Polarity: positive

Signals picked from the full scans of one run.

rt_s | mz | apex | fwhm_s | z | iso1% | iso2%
899 | 560.521 | 4.4e1 | 4 | - | - | -
899 | 512.511 | 3.6e1 | 7 | - | - | -
899 | 597.617 | 1.8e1 | 5 | - | - | -
899 | 556.476 | 1.2e1 | 5 | - | - | -
900 | 526.523 | 4.4e1 | 5 | - | - | -
900 | 470.472 | 2.2e1 | 5 | - | - | -
900 | 502.430 | 1.9e1 | 8 | - | - | -
900 | 427.235 | 1.7e1 | 4 | - | - | -
900 | 627.556 | 1.3e1 | 8 | - | - | -
900 | 602.570 | 3.7e1 | 6 | 1 | 43 | -
900 | 600.536 | 2.6e1 | 5 | - | - | -
900 | 313.905 | 2.5e1 | 9 | - | - | -
900 | 454.439 | 2.2e1 | 16 | - | - | -
900 | 673.635 | 1.4e1 | 5 | - | - | -
901 | 506.256 | 2.8e1 | 21 | - | - | -
901 | 652.648 | 2.5e1 | 4 | - | - | -
901 | 241.883 | 2.2e1 | 4 | - | - | -
901 | 113.961 | 1.9e1 | 4 | - | - | -
901 | 647.419 | 1.8e1 | 4 | - | - | -
901 | 438.399 | 1.2e1 | 11 | - | - | -
901 | 630.593 | 3.7e1 | 6 | - | - | -
901 | 245.875 | 3.1e1 | 5 | - | - | -
901 | 593.582 | 2.9e1 | 5 | - | - | -
901 | 621.615 | 2.5e1 | 6 | - | - | -
901 | 547.487 | 2.4e1 | 3 | - | - | -
901 | 476.426 | 2.2e1 | 4 | - | - | -
901 | 507.482 | 2.0e1 | 4 | - | - | -
901 | 559.504 | 1.8e1 | 7 | - | - | -
901 | 680.705 | 1.7e1 | 6 | - | - | -
902 | 508.485 | 7.2e1 | 18 | - | - | -
902 | 510.501 | 5.7e1 | 10 | - | - | -
902 | 552.553 | 5.4e1 | 4 | - | - | -
902 | 634.625 | 5.0e1 | 8 | - | - | -
902 | 482.474 | 4.5e1 | 6 | - | - | -
902 | 622.628 | 4.0e1 | 5 | - | - | -
902 | 284.909 | 3.6e1 | 12 | - | - | -
902 | 577.551 | 2.8e1 | 11 | - | - | -
902 | 158.965 | 1.7e1 | 6 | - | - | -
902 | 113.516 | 1.6e1 | 4 | - | - | -
902 | 484.480 | 3.5e1 | 21 | - | - | -
